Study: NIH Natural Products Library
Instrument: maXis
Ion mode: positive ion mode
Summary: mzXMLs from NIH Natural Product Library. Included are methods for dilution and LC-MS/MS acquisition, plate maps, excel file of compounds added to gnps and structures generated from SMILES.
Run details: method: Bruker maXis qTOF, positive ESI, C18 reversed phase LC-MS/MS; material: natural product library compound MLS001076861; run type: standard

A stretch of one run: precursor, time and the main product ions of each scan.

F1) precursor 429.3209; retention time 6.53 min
peak(155.073, 1091) peak(293.148, 970) peak(311.283, 818) peak(311.312, 1000) peak(312.307, 1030) peak(313.087, 394)
peak(317.108, 909) peak(322.050, 1758) peak(328.064, 1606) peak(338.345, 1061) peak(371.125, 1000) peak(371.152, 1000)
peak(405.188, 1030) peak(419.430, 424) peak(426.790, 303) peak(429.319, 10000)

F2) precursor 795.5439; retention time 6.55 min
peak(132.982, 1359) peak(271.988, 1547) peak(357.940, 1622) peak(377.150, 1812) peak(377.236, 1698) peak(377.293, 1698)
peak(391.288, 1736) peak(406.179, 1510) peak(409.229, 1321) peak(410.829, 1472) peak(479.137, 1510) peak(480.406, 1736)
peak(566.747, 1660) peak(640.093, 1359) peak(657.802, 1812) peak(731.326, 1622) peak(793.545, 1547) peak(795.540, 10000)

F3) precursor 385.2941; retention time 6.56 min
peak(108.078, 1030) peak(109.061, 1394) peak(110.070, 1637) peak(134.089, 1091) peak(134.941, 1182) peak(142.133, 788)
peak(166.160, 1666) peak(181.049, 1182) peak(234.202, 757) peak(235.791, 1000) peak(253.781, 788) peak(297.283, 1091)
peak(302.200, 1364) peak(324.319, 1061) peak(325.323, 1182) peak(347.690, 1637) peak(381.850, 1515) peak(385.293, 10000)

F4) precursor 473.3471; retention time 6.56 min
peak(107.964, 2905) peak(116.057, 3311) peak(153.092, 2634) peak(165.087, 1149) peak(171.837, 1351) peak(179.065, 2568)
peak(195.012, 2365) peak(200.966, 2162) peak(216.119, 2028) peak(350.017, 3445) peak(363.159, 1014) peak(405.245, 1487)
peak(430.363, 2634) peak(439.282, 2095) peak(445.192, 2634) peak(457.309, 2230) peak(471.237, 1824) peak(473.346, 10000)

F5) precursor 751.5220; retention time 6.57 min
peak(150.977, 710) peak(226.955, 953) peak(308.999, 832) peak(335.164, 676) peak(342.878, 745) peak(346.866, 710)
peak(355.962, 797) peak(384.772, 641) peak(469.334, 693) peak(470.879, 710) peak(475.216, 901) peak(483.189, 780)
peak(709.385, 1161) peak(710.231, 676) peak(710.367, 797) peak(710.931, 797) peak(711.357, 1490) peak(751.515, 10000)

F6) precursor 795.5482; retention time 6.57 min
peak(197.969, 2247) peak(245.155, 2754) peak(271.125, 2023) peak(282.971, 2247) peak(374.157, 1854) peak(379.206, 2303)
peak(383.154, 2079) peak(405.694, 2529) peak(412.926, 2472) peak(441.119, 3147) peak(532.103, 2303) peak(579.128, 2303)
peak(596.674, 2360) peak(603.896, 1910) peak(623.375, 2810) peak(648.722, 2360) peak(793.523, 1967) peak(795.538, 10000)

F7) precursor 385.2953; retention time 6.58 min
peak(112.909, 812) peak(251.156, 709) peak(305.987, 979) peak(309.198, 979) peak(311.288, 646) peak(314.043, 500)
peak(314.340, 979) peak(351.091, 729) peak(354.953, 958) peak(383.404, 938) peak(385.294, 10000)

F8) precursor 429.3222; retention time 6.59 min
peak(97.068, 1212) peak(148.076, 1948) peak(178.924, 1472) peak(189.104, 1255) peak(232.032, 1385) peak(249.069, 2295)
peak(308.817, 1948) peak(311.294, 1862) peak(311.303, 4805) peak(312.307, 1472) peak(329.082, 2208) peak(345.227, 1646)
peak(364.105, 1428) peak(371.080, 866) peak(371.169, 2078) peak(377.167, 1646) peak(417.078, 1732) peak(429.318, 10000)

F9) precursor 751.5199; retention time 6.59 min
peak(128.947, 782) peak(158.959, 782) peak(208.941, 699) peak(300.087, 967) peak(309.198, 2242) peak(326.912, 699)
peak(343.129, 782) peak(381.166, 803) peak(385.187, 1008) peak(433.876, 699) peak(454.865, 905) peak(470.331, 803)
peak(554.369, 741) peak(631.017, 988) peak(711.357, 823) peak(732.937, 988) peak(749.796, 782) peak(751.520, 10000)

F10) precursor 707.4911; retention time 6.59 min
peak(218.926, 429) peak(322.161, 364) peak(343.211, 382) peak(357.150, 401) peak(381.870, 466) peak(407.183, 439)
peak(439.137, 420) peak(446.335, 513) peak(497.993, 410) peak(526.280, 373) peak(529.948, 401) peak(556.879, 373)
peak(562.256, 494) peak(642.039, 382) peak(654.510, 466) peak(673.361, 476) peak(697.265, 373) peak(707.490, 10000)

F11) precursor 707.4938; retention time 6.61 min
peak(135.002, 298) peak(288.925, 341) peak(296.039, 341) peak(297.242, 409) peak(341.270, 392) peak(342.986, 307)
peak(371.170, 341) peak(387.856, 298) peak(462.816, 307) peak(519.100, 307) peak(526.276, 298) peak(560.629, 307)
peak(612.477, 324) peak(621.266, 392) peak(659.719, 409) peak(691.753, 324) peak(701.370, 400) peak(707.492, 10000)

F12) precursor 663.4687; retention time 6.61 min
peak(220.951, 437) peak(309.205, 554) peak(333.847, 476) peak(384.219, 408) peak(390.183, 369) peak(390.284, 437)
peak(396.194, 408) peak(396.820, 428) peak(414.842, 486) peak(463.103, 389) peak(544.470, 418) peak(556.170, 593)
peak(603.252, 418) peak(630.033, 408) peak(630.473, 437) peak(636.438, 408) peak(641.404, 418) peak(663.466, 10000)

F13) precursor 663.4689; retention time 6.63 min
peak(200.977, 281) peak(215.000, 264) peak(285.155, 240) peak(305.176, 281) peak(368.948, 275) peak(376.340, 240)
peak(378.753, 246) peak(383.189, 222) peak(431.740, 240) peak(439.825, 275) peak(441.312, 222) peak(476.228, 240)
peak(481.268, 437) peak(482.258, 251) peak(483.076, 257) peak(624.773, 240) peak(625.151, 240) peak(663.468, 10000)

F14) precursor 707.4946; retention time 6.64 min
peak(172.030, 2776) peak(200.946, 1962) peak(226.949, 1675) peak(243.947, 1818) peak(267.223, 1770) peak(298.179, 2296)
peak(360.181, 2009) peak(371.164, 1866) peak(378.799, 1914) peak(420.226, 1914) peak(456.811, 1818) peak(469.037, 2201)
peak(503.832, 1962) peak(572.528, 2296) peak(605.164, 1866) peak(661.426, 1914) peak(687.596, 1818) peak(707.486, 10000)

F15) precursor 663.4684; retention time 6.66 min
peak(136.114, 1606) peak(158.961, 1678) peak(197.983, 1570) peak(216.921, 1460) peak(226.949, 1533) peak(236.884, 1460)
peak(263.194, 1497) peak(290.809, 1678) peak(296.895, 1533) peak(342.340, 1460) peak(347.033, 1788) peak(387.263, 1606)
peak(392.167, 1788) peak(410.503, 1678) peak(558.749, 1642) peak(593.344, 1642) peak(659.928, 1497) peak(663.465, 10000)

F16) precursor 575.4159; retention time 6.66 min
peak(119.047, 450) peak(139.112, 450) peak(163.070, 386) peak(220.929, 340) peak(258.133, 386) peak(262.930, 340)
peak(292.931, 368) peak(294.783, 359) peak(393.172, 404) peak(393.222, 441) peak(425.218, 478) peak(428.025, 423)
peak(437.461, 340) peak(463.013, 533) peak(485.423, 395) peak(548.922, 368) peak(572.876, 395) peak(575.414, 10000)

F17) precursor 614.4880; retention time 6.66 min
peak(107.964, 6333) peak(123.065, 9165) peak(131.074, 9331) peak(133.087, 5166) peak(133.109, 9834) peak(204.184, 6167)
peak(219.105, 7002) peak(229.146, 7168) peak(232.860, 10000) peak(264.928, 7334) peak(288.965, 7334) peak(311.300, 9668)
peak(329.082, 7002) peak(337.098, 6333) peak(396.415, 7666) peak(413.836, 5166) peak(551.364, 5669) peak(610.763, 7168)

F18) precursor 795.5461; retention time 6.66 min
peak(129.982, 4019) peak(170.114, 3137) peak(209.067, 4707) peak(226.952, 4509) peak(254.857, 4412) peak(258.037, 6177)
peak(300.925, 3921) peak(307.018, 3628) peak(372.158, 3430) peak(387.138, 3235) peak(398.876, 3530) peak(403.820, 3235)
peak(477.205, 4019) peak(665.882, 5098) peak(734.370, 3530) peak(759.746, 3430) peak(793.504, 3333) peak(795.541, 10000)

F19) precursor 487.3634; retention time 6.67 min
peak(133.098, 2666) peak(134.879, 2467) peak(164.081, 3733) peak(205.997, 2200) peak(253.071, 1934) peak(280.929, 2866)
peak(281.179, 2734) peak(288.002, 3132) peak(309.138, 2467) peak(315.342, 2134) peak(337.201, 2866) peak(365.210, 2734)
peak(383.150, 2267) peak(401.173, 3267) peak(419.182, 1934) peak(431.347, 2200) peak(485.313, 1866) peak(487.361, 10000)

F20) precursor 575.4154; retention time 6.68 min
peak(107.083, 204) peak(140.951, 223) peak(142.990, 251) peak(173.081, 351) peak(184.885, 218) peak(208.978, 237)
peak(318.019, 199) peak(358.712, 218) peak(362.306, 199) peak(363.314, 223) peak(375.417, 204) peak(380.187, 251)
peak(393.208, 483) peak(410.155, 209) peak(457.283, 213) peak(526.740, 213) peak(538.342, 204) peak(575.412, 10000)

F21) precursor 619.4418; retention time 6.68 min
peak(146.973, 516) peak(178.956, 516) peak(231.090, 925) peak(283.041, 946) peak(335.251, 796) peak(361.189, 882)
peak(362.109, 710) peak(372.165, 624) peak(437.236, 624) peak(466.857, 538) peak(534.221, 882) peak(586.923, 645)
peak(600.121, 817) peak(601.331, 1140) peak(603.959, 538) peak(616.012, 968) peak(617.401, 925) peak(619.439, 10000)

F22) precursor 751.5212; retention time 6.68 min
peak(134.992, 4729) peak(161.101, 4187) peak(300.814, 3333) peak(342.801, 3022) peak(347.252, 2947) peak(379.318, 3101)
peak(425.205, 3257) peak(435.917, 3101) peak(474.153, 3489) peak(485.072, 3179) peak(499.156, 3022) peak(512.697, 3257)
peak(655.155, 3333) peak(709.375, 5503) peak(711.383, 5273) peak(727.272, 3489) peak(749.538, 3489) peak(751.521, 10000)

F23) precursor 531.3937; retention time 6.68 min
peak(115.072, 5518) peak(171.120, 7417) peak(184.896, 10000) peak(195.001, 10000) peak(235.977, 7072) peak(260.151, 5345)
peak(294.906, 5518) peak(301.128, 7072) peak(304.099, 8446) peak(305.155, 7244) peak(334.680, 8619) peak(343.269, 6036)
peak(350.180, 5345) peak(366.401, 7072) peak(419.972, 5691) peak(485.343, 5518) peak(523.629, 8446) peak(529.374, 5518)

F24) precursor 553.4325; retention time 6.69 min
peak(133.082, 6104) peak(149.034, 4746) peak(195.132, 6611) peak(244.130, 5591) peak(250.125, 6948) peak(308.142, 6948)
peak(313.180, 7627) peak(387.110, 5425) peak(392.750, 7456) peak(425.225, 4575) peak(448.321, 4915) peak(453.164, 8135)
peak(467.283, 5425) peak(515.409, 5762) peak(525.010, 10000) peak(536.293, 4575) peak(545.965, 8813) peak(550.653, 4746)

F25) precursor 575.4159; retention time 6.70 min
peak(95.092, 769) peak(149.133, 647) peak(182.886, 682) peak(235.758, 699) peak(239.907, 629) peak(244.881, 664)
peak(287.094, 787) peak(290.822, 769) peak(313.169, 787) peak(326.077, 717) peak(342.374, 857) peak(352.882, 612)
peak(358.701, 647) peak(393.212, 1259) peak(436.284, 769) peak(456.675, 682) peak(460.263, 804) peak(575.417, 10000)

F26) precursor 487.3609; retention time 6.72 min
peak(141.043, 547) peak(160.950, 518) peak(178.121, 562) peak(191.821, 621) peak(220.977, 296) peak(267.256, 562)
peak(281.213, 754) peak(291.026, 340) peak(303.152, 562) peak(308.215, 799) peak(370.133, 651) peak(389.094, 355)
peak(404.724, 710) peak(449.236, 355) peak(468.433, 533) peak(471.336, 296) peak(484.721, 503) peak(487.362, 10000)

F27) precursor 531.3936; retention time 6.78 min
peak(105.004, 1219) peak(130.021, 995) peak(224.094, 671) peak(270.149, 796) peak(280.299, 572) peak(340.142, 771)
peak(373.141, 970) peak(388.243, 895) peak(398.283, 821) peak(441.161, 473) peak(449.181, 771) peak(454.886, 746)
peak(457.121, 671) peak(495.100, 274) peak(514.222, 572) peak(528.400, 821) peak(529.364, 1493) peak(531.386, 10000)

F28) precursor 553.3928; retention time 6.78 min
peak(133.075, 5776) peak(158.961, 5444) peak(184.886, 3999) peak(215.134, 3445) peak(252.141, 3667) peak(258.824, 5444)
peak(262.113, 4666) peak(307.067, 6113) peak(308.226, 3999) peak(313.130, 7109) peak(313.181, 4556) peak(314.166, 5112)
peak(314.190, 4666) peak(330.202, 4443) peak(382.854, 3333) peak(402.840, 3777) peak(509.220, 3889) peak(550.627, 10000)

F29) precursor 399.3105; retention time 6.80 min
peak(136.916, 1672) peak(150.102, 1604) peak(185.896, 1570) peak(186.888, 1262) peak(189.159, 1126) peak(209.033, 1741)
peak(283.259, 1707) peak(284.768, 648) peak(311.301, 1433) peak(355.414, 341) peak(399.306, 10000)

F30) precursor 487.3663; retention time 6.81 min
peak(118.069, 7677) peak(133.148, 8211) peak(216.945, 7320) peak(217.079, 4642) peak(240.932, 6070) peak(248.083, 5712)
peak(365.332, 9109) peak(379.314, 5891) peak(379.760, 6249) peak(384.171, 6428) peak(401.240, 4463) peak(402.169, 7144)
peak(412.278, 5000) peak(435.518, 5537) peak(468.863, 6428) peak(485.122, 6070) peak(485.330, 7144) peak(485.786, 10000)

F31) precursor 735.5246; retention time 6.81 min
peak(199.962, 2196) peak(227.155, 2485) peak(370.186, 2832) peak(371.160, 2544) peak(406.764, 2428) peak(427.856, 2255)
peak(429.727, 2485) peak(443.127, 2600) peak(453.176, 2255) peak(453.235, 2428) peak(510.334, 2659) peak(524.796, 2544)
peak(551.153, 2947) peak(578.701, 2485) peak(588.780, 2773) peak(669.244, 2369) peak(729.905, 2717) peak(735.522, 10000)

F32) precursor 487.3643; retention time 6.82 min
peak(179.150, 483) peak(182.894, 428) peak(191.920, 385) peak(194.940, 549) peak(269.995, 604) peak(281.206, 483)
peak(305.158, 637) peak(345.026, 417) peak(351.332, 396) peak(361.151, 439) peak(366.965, 450) peak(383.929, 516)
peak(402.177, 494) peak(409.084, 406) peak(477.887, 417) peak(485.093, 385) peak(485.378, 396) peak(487.361, 10000)

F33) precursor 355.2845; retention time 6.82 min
peak(97.044, 4812) peak(99.061, 2642) peak(113.080, 4717) peak(142.943, 3679) peak(143.162, 1981) peak(186.913, 3396)
peak(320.192, 3774) peak(324.878, 3679) peak(355.284, 10000)

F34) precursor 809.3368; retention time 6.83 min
peak(184.891, 8718) peak(226.957, 5897) peak(238.922, 5128) peak(290.944, 5256) peak(295.068, 5513) peak(350.389, 6154)
peak(371.095, 6410) peak(385.176, 5385) peak(387.122, 5513) peak(405.170, 5897) peak(406.166, 7564) peak(411.208, 5256)
peak(429.100, 5641) peak(547.067, 5256) peak(599.443, 5513) peak(706.284, 5256) peak(753.248, 10000) peak(754.254, 9872)

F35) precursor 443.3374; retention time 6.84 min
peak(133.073, 1220) peak(139.826, 1220) peak(180.174, 1051) peak(206.934, 779) peak(210.942, 1254) peak(242.098, 1220)
peak(257.184, 779) peak(280.325, 1119) peak(312.260, 1152) peak(314.071, 1492) peak(329.182, 916) peak(335.984, 1458)
peak(360.936, 1831) peak(387.106, 847) peak(439.285, 847) peak(441.294, 1729) peak(441.325, 1322) peak(443.331, 10000)

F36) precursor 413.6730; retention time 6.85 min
peak(101.084, 984) peak(137.947, 888) peak(193.041, 965) peak(213.057, 1603) peak(254.053, 1100) peak(265.061, 1139)
peak(265.181, 984) peak(295.060, 1544) peak(318.080, 1177) peak(320.066, 1081) peak(329.013, 888) peak(329.076, 10000)
peak(329.244, 1004) peak(330.074, 1719) peak(337.064, 888) peak(347.219, 908) peak(357.109, 2703) peak(399.089, 1506)

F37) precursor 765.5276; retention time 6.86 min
peak(203.065, 1348) peak(226.945, 1616) peak(291.145, 928) peak(313.197, 1257) peak(343.232, 988) peak(362.887, 1227)
peak(373.261, 958) peak(385.178, 1168) peak(405.193, 988) peak(416.805, 1138) peak(433.213, 1048) peak(475.320, 1018)
peak(485.712, 1168) peak(598.124, 1108) peak(677.465, 1048) peak(763.492, 1437) peak(763.712, 988) peak(765.535, 10000)

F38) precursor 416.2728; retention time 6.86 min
peak(97.927, 2527) peak(184.897, 2737) peak(262.043, 2791) peak(279.716, 2421) peak(283.063, 4895) peak(284.067, 2316)
peak(321.080, 2842) peak(329.072, 7422) peak(329.391, 2316) peak(331.074, 2683) peak(345.071, 2842) peak(348.054, 2737)
peak(349.124, 2263) peak(357.094, 2842) peak(363.086, 10000) peak(364.088, 2842) peak(376.092, 2632) peak(409.076, 2158)

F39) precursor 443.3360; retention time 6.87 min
peak(129.085, 638) peak(140.953, 811) peak(148.119, 673) peak(161.056, 621) peak(170.070, 948) peak(174.903, 931)
peak(212.930, 621) peak(286.043, 638) peak(287.141, 759) peak(325.794, 707) peak(338.173, 845) peak(361.231, 586)
peak(378.056, 707) peak(385.177, 638) peak(391.099, 586) peak(419.932, 811) peak(436.147, 948) peak(443.334, 10000)

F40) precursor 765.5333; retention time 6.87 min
peak(184.886, 1042) peak(213.008, 819) peak(250.182, 992) peak(284.812, 869) peak(302.944, 869) peak(347.233, 992)
peak(371.156, 1166) peak(425.148, 894) peak(485.445, 1166) peak(498.201, 894) peak(502.144, 819) peak(505.772, 819)
peak(546.249, 1241) peak(553.141, 1092) peak(553.380, 1290) peak(562.831, 844) peak(680.096, 1042) peak(765.533, 10000)

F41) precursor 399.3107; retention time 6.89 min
peak(107.124, 630) peak(147.012, 651) peak(149.092, 1219) peak(155.063, 975) peak(162.025, 894) peak(242.027, 752)
peak(246.084, 712) peak(283.264, 1443) peak(285.703, 549) peak(311.304, 569) peak(384.249, 772) peak(395.480, 305)
peak(396.423, 1036) peak(397.251, 1097) peak(397.307, 712) peak(399.306, 10000)

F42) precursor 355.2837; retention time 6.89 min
peak(133.089, 3411) peak(147.174, 2094) peak(171.086, 2094) peak(173.010, 2249) peak(223.279, 4729) peak(268.197, 4573)
peak(275.280, 3022) peak(285.165, 2480) peak(285.269, 2170) peak(287.084, 2559) peak(296.299, 3179) peak(331.092, 2791)
peak(336.302, 2170) peak(353.205, 1628) peak(355.284, 10000)

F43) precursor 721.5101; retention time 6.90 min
peak(158.961, 1064) peak(254.031, 787) peak(356.297, 830) peak(374.299, 958) peak(377.170, 1107) peak(430.334, 872)
peak(450.744, 787) peak(472.755, 787) peak(513.284, 872) peak(539.220, 936) peak(551.822, 915) peak(641.302, 915)
peak(662.435, 979) peak(670.007, 894) peak(678.633, 915) peak(680.335, 809) peak(710.061, 830) peak(721.505, 10000)

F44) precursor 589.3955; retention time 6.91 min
peak(195.098, 2881) peak(201.867, 2795) peak(251.184, 2881) peak(282.278, 2881) peak(293.899, 4321) peak(310.322, 3052)
peak(310.908, 4238) peak(327.668, 3389) peak(338.404, 2712) peak(371.164, 3220) peak(375.305, 2457) peak(383.048, 4575)
peak(400.248, 3645) peak(442.688, 2881) peak(528.349, 3645) peak(564.338, 2712) peak(576.722, 3306) peak(589.393, 10000)

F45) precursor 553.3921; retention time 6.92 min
peak(107.964, 3958) peak(117.959, 2805) peak(133.951, 2661) peak(226.897, 2805) peak(262.904, 2734) peak(263.210, 2661)
peak(264.196, 2517) peak(312.180, 4246) peak(313.174, 10000) peak(314.184, 2374) peak(331.306, 3167) peak(358.287, 2949)
peak(385.206, 2517) peak(397.220, 2661) peak(518.351, 3311) peak(550.623, 5825) peak(551.643, 2661) peak(553.398, 3813)

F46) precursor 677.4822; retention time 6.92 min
peak(319.167, 397) peak(324.910, 443) peak(332.691, 431) peak(353.185, 511) peak(360.887, 409) peak(371.160, 420)
peak(372.165, 465) peak(374.299, 409) peak(394.041, 397) peak(405.738, 454) peak(451.746, 477) peak(536.874, 420)
peak(546.998, 454) peak(588.858, 635) peak(620.788, 522) peak(623.400, 511) peak(637.366, 420) peak(677.482, 10000)

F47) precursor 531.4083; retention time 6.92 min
peak(105.000, 10000) peak(109.948, 2827) peak(119.079, 3435) peak(140.142, 4141) peak(218.101, 4443) peak(242.132, 4949)
peak(246.156, 4646) peak(265.842, 5151) peak(269.061, 5151) peak(291.121, 3738) peak(324.222, 4749) peak(353.181, 3535)
peak(359.135, 3132) peak(415.307, 3232) peak(422.218, 2930) peak(426.692, 4546) peak(492.111, 4141) peak(529.393, 3635)

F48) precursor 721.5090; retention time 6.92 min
peak(123.930, 1488) peak(147.969, 1177) peak(211.127, 1903) peak(226.951, 1142) peak(231.138, 1418) peak(289.155, 1107)
peak(311.294, 1315) peak(313.183, 1246) peak(335.088, 1454) peak(370.819, 1246) peak(371.170, 1349) peak(383.189, 1281)
peak(385.186, 1281) peak(441.245, 1522) peak(500.736, 1418) peak(525.275, 1315) peak(537.388, 1246) peak(721.505, 10000)

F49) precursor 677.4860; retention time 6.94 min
peak(117.094, 465) peak(128.953, 552) peak(129.996, 530) peak(132.986, 498) peak(135.008, 693) peak(197.122, 476)
peak(199.968, 454) peak(233.125, 541) peak(261.244, 509) peak(294.927, 454) peak(302.138, 487) peak(303.239, 509)
peak(364.857, 487) peak(481.264, 660) peak(528.062, 519) peak(586.220, 509) peak(612.510, 563) peak(677.482, 10000)

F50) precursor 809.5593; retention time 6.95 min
peak(149.954, 2056) peak(152.124, 1823) peak(158.964, 1542) peak(216.921, 2430) peak(226.952, 1823) peak(265.952, 1449)
peak(280.999, 1729) peak(301.215, 1449) peak(321.861, 1589) peak(331.875, 2430) peak(371.195, 1495) peak(456.207, 1776)
peak(474.834, 1636) peak(561.269, 2150) peak(666.704, 1449) peak(753.953, 1589) peak(806.396, 1682) peak(809.562, 10000)

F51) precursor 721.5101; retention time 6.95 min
peak(146.060, 2749) peak(184.880, 2443) peak(226.952, 3970) peak(311.261, 3894) peak(343.184, 4275) peak(356.827, 2825)
peak(363.167, 2749) peak(370.838, 2749) peak(385.179, 3130) peak(465.856, 3816) peak(473.846, 2595) peak(512.428, 2595)
peak(525.823, 2443) peak(585.073, 3054) peak(635.388, 2443) peak(657.016, 2671) peak(661.800, 2749) peak(721.510, 10000)

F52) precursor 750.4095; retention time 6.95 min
peak(129.984, 1971) peak(165.097, 1923) peak(194.837, 2115) peak(227.954, 1682) peak(288.928, 2307) peak(329.804, 2307)
peak(346.922, 1538) peak(489.193, 1635) peak(582.798, 1731) peak(587.849, 2115) peak(655.385, 1923) peak(674.792, 1635)
peak(678.312, 1731) peak(703.426, 1731) peak(709.379, 10000) peak(710.395, 6152) peak(711.377, 3220) peak(712.348, 2212)

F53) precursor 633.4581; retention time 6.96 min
peak(101.906, 289) peak(135.001, 264) peak(160.937, 245) peak(176.071, 327) peak(184.896, 289) peak(187.209, 252)
peak(257.117, 359) peak(309.842, 245) peak(345.070, 264) peak(357.131, 239) peak(437.238, 560) peak(465.392, 252)
peak(483.066, 239) peak(569.312, 245) peak(571.432, 258) peak(587.424, 264) peak(628.528, 289) peak(633.455, 10000)

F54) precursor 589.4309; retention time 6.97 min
peak(147.009, 662) peak(159.841, 604) peak(184.894, 532) peak(252.871, 762) peak(280.065, 676) peak(346.973, 561)
peak(363.891, 633) peak(371.167, 590) peak(373.295, 648) peak(393.219, 532) peak(394.220, 532) peak(439.882, 590)
peak(451.187, 619) peak(463.693, 561) peak(531.474, 532) peak(586.296, 532) peak(586.836, 662) peak(589.426, 10000)

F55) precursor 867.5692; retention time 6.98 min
peak(100.042, 7711) peak(226.960, 8544) peak(265.972, 7917) peak(271.997, 7294) peak(317.175, 7294) peak(326.875, 8333)
peak(334.836, 6877) peak(344.823, 6667) peak(350.080, 10000) peak(371.144, 7294) peak(397.862, 8750) peak(407.226, 8333)
peak(425.102, 7917) peak(503.183, 6667) peak(599.887, 7083) peak(639.171, 7917) peak(650.060, 6877) peak(867.582, 7500)

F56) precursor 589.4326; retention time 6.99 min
peak(154.019, 291) peak(186.893, 297) peak(187.784, 342) peak(192.049, 265) peak(331.146, 278) peak(354.218, 336)
peak(379.430, 349) peak(393.210, 284) peak(416.508, 362) peak(423.147, 297) peak(456.074, 304) peak(466.169, 336)
peak(476.930, 349) peak(484.274, 278) peak(525.429, 297) peak(555.675, 284) peak(587.395, 284) peak(589.428, 10000)

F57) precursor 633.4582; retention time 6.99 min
peak(131.064, 1320) peak(190.906, 1074) peak(203.905, 1166) peak(226.952, 1411) peak(233.118, 1227) peak(243.093, 1381)
peak(292.028, 1074) peak(295.104, 1288) peak(311.237, 1411) peak(312.116, 1411) peak(341.159, 1350) peak(385.154, 1135)
peak(388.273, 1166) peak(394.234, 1135) peak(419.144, 1257) peak(517.331, 1074) peak(631.370, 2025) peak(633.453, 10000)

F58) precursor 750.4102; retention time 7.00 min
peak(128.954, 2155) peak(237.067, 2045) peak(274.758, 2209) peak(311.280, 1934) peak(320.804, 1989) peak(331.171, 2874)
peak(337.862, 2321) peak(451.136, 2266) peak(459.792, 1989) peak(624.696, 2598) peak(655.088, 1989) peak(663.424, 2598)
peak(695.346, 1989) peak(709.369, 10000) peak(709.473, 2209) peak(710.318, 2983) peak(711.388, 4585) peak(712.394, 3093)

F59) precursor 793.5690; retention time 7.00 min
peak(156.069, 3796) peak(184.888, 4307) peak(187.929, 2773) peak(212.016, 3213) peak(327.865, 3430) peak(329.132, 2847)
peak(372.165, 3503) peak(378.771, 3066) peak(408.778, 3357) peak(447.891, 4453) peak(461.159, 3213) peak(481.400, 2920)
peak(499.698, 3284) peak(537.402, 8979) peak(546.839, 3066) peak(709.370, 2847) peak(791.274, 2847) peak(793.565, 10000)

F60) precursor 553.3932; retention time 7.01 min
peak(119.082, 1940) peak(123.937, 2588) peak(131.053, 2239) peak(159.052, 2388) peak(184.894, 2140) peak(195.104, 2488)
peak(199.136, 2239) peak(200.859, 2239) peak(256.955, 2090) peak(270.820, 1940) peak(286.824, 3333) peak(313.179, 10000)
peak(314.189, 4329) peak(419.190, 1990) peak(421.217, 2140) peak(466.260, 2886) peak(550.631, 2140) peak(551.619, 2289)

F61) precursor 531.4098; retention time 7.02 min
peak(96.919, 3650) peak(105.000, 10000) peak(105.996, 3096) peak(115.016, 3491) peak(149.073, 3333) peak(177.018, 3730)
peak(184.892, 3254) peak(245.853, 3174) peak(255.174, 3254) peak(277.106, 3413) peak(277.214, 3333) peak(345.896, 3491)
peak(360.282, 3015) peak(390.289, 4207) peak(430.289, 3174) peak(448.267, 3650) peak(477.231, 3889) peak(482.384, 3491)

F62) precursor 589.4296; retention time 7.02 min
peak(133.091, 1559) peak(138.980, 1428) peak(202.903, 1428) peak(221.086, 2078) peak(309.198, 1428) peak(309.331, 1862)
peak(311.185, 1904) peak(335.132, 1818) peak(385.171, 1862) peak(428.367, 1472) peak(432.128, 1646) peak(434.266, 2338)
peak(440.864, 1646) peak(461.797, 1515) peak(489.435, 1472) peak(533.380, 1472) peak(548.368, 1991) peak(589.430, 10000)

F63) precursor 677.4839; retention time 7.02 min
peak(160.965, 704) peak(213.090, 804) peak(257.162, 569) peak(264.157, 754) peak(337.106, 720) peak(347.152, 653)
peak(381.193, 704) peak(384.839, 770) peak(415.181, 670) peak(421.168, 620) peak(421.337, 620) peak(448.065, 670)
peak(463.081, 888) peak(471.769, 569) peak(509.027, 586) peak(536.796, 603) peak(615.361, 620) peak(677.480, 10000)

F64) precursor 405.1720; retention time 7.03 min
peak(107.049, 999) peak(159.043, 1163) peak(187.075, 614) peak(196.050, 585) peak(213.055, 3315) peak(226.021, 635)
peak(244.045, 1132) peak(253.049, 881) peak(254.052, 632) peak(283.065, 1006) peak(285.047, 589) peak(294.054, 2191)
peak(295.061, 1117) peak(298.072, 746) peak(312.070, 1948) peak(321.078, 10000) peak(322.081, 1638) peak(349.108, 2430)

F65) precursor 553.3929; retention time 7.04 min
peak(119.029, 3584) peak(184.883, 2727) peak(189.096, 2460) peak(193.905, 1979) peak(227.206, 1925) peak(257.140, 2673)
peak(313.144, 2139) peak(313.181, 10000) peak(315.175, 4546) peak(331.186, 2512) peak(438.802, 1925) peak(445.334, 1871)
peak(462.970, 1979) peak(530.841, 2566) peak(551.359, 1925) peak(551.630, 1871) peak(551.836, 1979) peak(553.395, 1925)

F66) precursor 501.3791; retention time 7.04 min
peak(135.979, 810) peak(143.009, 710) peak(157.132, 696) peak(189.088, 483) peak(193.118, 795) peak(194.882, 881)
peak(209.042, 511) peak(218.137, 483) peak(238.906, 753) peak(277.112, 611) peak(306.154, 625) peak(384.753, 469)
peak(418.269, 696) peak(425.837, 625) peak(439.290, 497) peak(499.378, 767) peak(499.765, 611) peak(501.375, 10000)

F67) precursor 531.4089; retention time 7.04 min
peak(105.001, 10000) peak(105.996, 3142) peak(111.116, 3809) peak(143.088, 3523) peak(156.910, 4666) peak(184.882, 4761)
peak(188.981, 3999) peak(219.111, 3904) peak(220.935, 4856) peak(258.892, 4380) peak(334.116, 3523) peak(353.260, 3904)
peak(357.127, 3523) peak(371.168, 4380) peak(373.149, 4189) peak(444.331, 3904) peak(483.425, 3428) peak(529.269, 3904)

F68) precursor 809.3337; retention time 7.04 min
peak(313.181, 1613) peak(326.318, 1677) peak(346.792, 1581) peak(349.103, 2808) peak(403.164, 2225) peak(495.884, 2194)
peak(505.091, 3516) peak(561.122, 1807) peak(561.153, 2742) peak(561.443, 1613) peak(641.151, 3291) peak(642.169, 1936)
peak(648.245, 1581) peak(697.210, 4160) peak(753.276, 10000) peak(754.263, 4485) peak(755.283, 1838) peak(809.327, 3967)

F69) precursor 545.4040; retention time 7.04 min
peak(120.987, 1077) peak(132.988, 991) peak(184.883, 822) peak(217.127, 1360) peak(224.121, 878) peak(250.179, 1246)
peak(320.869, 822) peak(332.198, 1161) peak(347.983, 822) peak(349.185, 991) peak(408.179, 737) peak(451.974, 708)
peak(495.317, 935) peak(498.371, 1105) peak(507.058, 1332) peak(525.394, 652) peak(543.378, 708) peak(545.396, 10000)

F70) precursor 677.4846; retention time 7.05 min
peak(111.047, 1562) peak(128.961, 1094) peak(131.071, 1219) peak(226.951, 1562) peak(265.966, 1500) peak(321.872, 1188)
peak(323.230, 1625) peak(340.182, 1125) peak(353.267, 1188) peak(354.241, 1219) peak(371.164, 1188) peak(381.053, 1282)
peak(408.203, 1094) peak(424.331, 1907) peak(472.218, 1438) peak(528.889, 1219) peak(675.482, 1406) peak(677.482, 10000)

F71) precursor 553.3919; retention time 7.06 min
peak(107.964, 1212) peak(156.943, 1240) peak(249.927, 1014) peak(259.109, 930) peak(312.176, 986) peak(313.182, 10000)
peak(314.187, 930) peak(315.185, 1437) peak(316.194, 1155) peak(317.785, 986) peak(333.185, 1014) peak(358.942, 1014)
peak(360.785, 1183) peak(435.328, 1014) peak(483.263, 1295) peak(522.309, 958) peak(551.365, 2338) peak(553.389, 2900)

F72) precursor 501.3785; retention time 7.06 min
peak(142.030, 927) peak(158.964, 851) peak(165.130, 945) peak(184.884, 718) peak(214.979, 567) peak(249.754, 1077)
peak(303.152, 813) peak(305.151, 624) peak(314.138, 605) peak(318.002, 794) peak(363.443, 567) peak(390.304, 699)
peak(451.166, 870) peak(463.201, 605) peak(477.501, 964) peak(484.025, 643) peak(493.524, 586) peak(501.378, 10000)

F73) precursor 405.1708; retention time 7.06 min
peak(117.066, 1940) peak(188.828, 1901) peak(213.054, 1674) peak(224.076, 1674) peak(226.035, 1711) peak(245.111, 2281)
peak(253.036, 3689) peak(262.060, 1749) peak(283.258, 2053) peak(291.736, 1940) peak(294.048, 1901) peak(295.065, 4373)
peak(305.068, 1901) peak(309.079, 1749) peak(313.077, 2661) peak(321.075, 10000) peak(322.069, 4753) peak(355.095, 1863)

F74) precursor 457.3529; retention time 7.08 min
peak(150.139, 710) peak(177.007, 326) peak(184.887, 845) peak(206.826, 1152) peak(245.298, 729) peak(261.135, 710)
peak(291.131, 1285) peak(310.319, 384) peak(313.208, 652) peak(336.799, 634) peak(337.003, 883) peak(349.113, 806)
peak(414.168, 748) peak(429.781, 710) peak(439.295, 461) peak(457.348, 10000)
